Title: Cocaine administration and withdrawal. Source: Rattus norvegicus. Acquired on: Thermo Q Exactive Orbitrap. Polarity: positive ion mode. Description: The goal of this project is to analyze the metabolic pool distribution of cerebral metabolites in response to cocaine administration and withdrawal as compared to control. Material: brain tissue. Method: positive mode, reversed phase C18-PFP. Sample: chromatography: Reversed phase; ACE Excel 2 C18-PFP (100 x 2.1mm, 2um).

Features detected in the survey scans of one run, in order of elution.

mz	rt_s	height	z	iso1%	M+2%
514.4	282	6.3e4	-	-	-
316.2	282	5.9e4	-	-	-
261.1	282	5.8e4	-	-	-
510.7	282	4.0e4	-	-	-
270.0	282	3.8e4	-	-	-
511.7	282	3.6e4	-	-	-
612.5	283	1.1e5	1	61	-
619.1	283	6.3e4	-	-	-
626.6	283	4.3e4	-	-	-
606.6	283	3.8e4	-	-	-
535.1	283	1.4e5	-	-	-
622.5	283	1.0e5	1	22	-
631.3	283	9.2e4	1	30	-
260.1	283	8.7e4	-	-	-
529.3	283	8.7e4	-	-	-
625.9	283	8.6e4	-	-	-
242.2	283	7.5e4	-	-	-
793.2	283	7.1e4	1	77	-
188.1	283	6.7e4	-	-	-
624.5	283	6.5e4	-	-	-
782.2	283	4.0e4	1	72	-
538.7	283	3.5e4	-	-	-
534.8	283	1.3e5	-	-	-
532.3	283	1.0e5	1	50	-
535.7	283	1.0e5	-	-	-
244.2	283	8.9e4	-	-	-
643.5	283	7.4e4	1	33	-
536.6	283	7.0e4	-	-	-
240.2	283	6.8e4	-	-	-
627.9	283	6.1e4	-	-	-
636.8	283	5.2e4	-	-	-
525.4	283	4.5e4	1	52	-
524.8	283	4.5e4	-	-	-
245.2	283	4.3e4	-	-	-
633.3	283	4.3e4	-	-	-
635.7	283	3.3e4	-	-	-
647.1	284	1.2e5	1	54	-
543.5	284	1.1e5	1	33	-
549.4	284	1.1e5	-	-	-
550.3	284	8.9e4	-	-	-
551.1	284	6.3e4	-	-	-
539.3	284	6.2e4	-	-	-
540.3	284	5.0e4	-	-	-
538.1	284	4.6e4	-	-	-
804.3	284	4.6e4	-	-	-
542.6	284	1.0e5	-	-	-
664.6	284	9.2e4	1	54	-
395.4	284	8.3e4	-	-	-
539.7	284	7.0e4	-	-	-
546.8	284	6.5e4	-	-	-
642.2	284	5.7e4	-	-	-
155.1	284	5.5e4	-	-	-
272.1	284	5.5e4	-	-	-
661.4	284	5.4e4	1	47	-
268.2	284	5.1e4	-	-	-
541.4	284	4.4e4	-	-	-
645.6	284	4.3e4	-	-	-
654.4	284	4.0e4	-	-	-
545.5	284	3.7e4	-	-	-
401.3	284	3.3e4	-	-	-
564.3	285	1.4e5	1	47	-
557.0	285	1.2e5	1	54	-
673.7	285	9.3e4	1	29	-
379.2	285	6.1e4	-	-	-
561.5	285	5.8e4	-	-	-
554.5	285	4.4e4	-	-	-
330.4	285	4.4e4	-	-	-
555.7	285	3.8e4	-	-	-
255.3	285	3.8e4	-	-	-
541.1	285	3.7e4	-	-	-
651.1	285	3.5e4	-	-	-
380.2	285	3.5e4	-	-	-
668.5	285	3.2e4	-	-	-
571.7	285	1.2e5	-	-	-
572.6	285	7.3e4	1	36	-
682.2	285	6.8e4	-	-	-
426.0	285	6.7e4	-	-	-
673.1	285	4.0e4	-	-	-
569.4	285	3.7e4	-	-	-
670.0	285	3.7e4	-	-	-
579.0	286	9.2e4	1	49	-
690.9	286	5.0e4	-	-	-
562.3	286	4.3e4	-	-	-
568.7	286	4.2e4	-	-	-
570.8	286	3.3e4	-	-	-
228.2	286	1.5e5	-	-	-
586.2	286	7.2e4	-	-	-
587.0	286	7.1e4	1	46	29
699.9	286	4.0e4	-	-	-
580.8	286	3.7e4	-	-	-
574.7	286	3.5e4	-	-	-
692.9	286	3.5e4	-	-	-
505.3	286	3.3e4	-	-	-
593.6	286	8.1e4	-	-	-
338.1	286	5.7e4	-	-	-
591.0	286	3.5e4	1	62	-
601.0	287	7.9e4	1	28	-
89.3	287	3.4e4	-	-	-
615.6	287	3.2e4	-	-	-
244.2	288	1.3e5	-	-	-
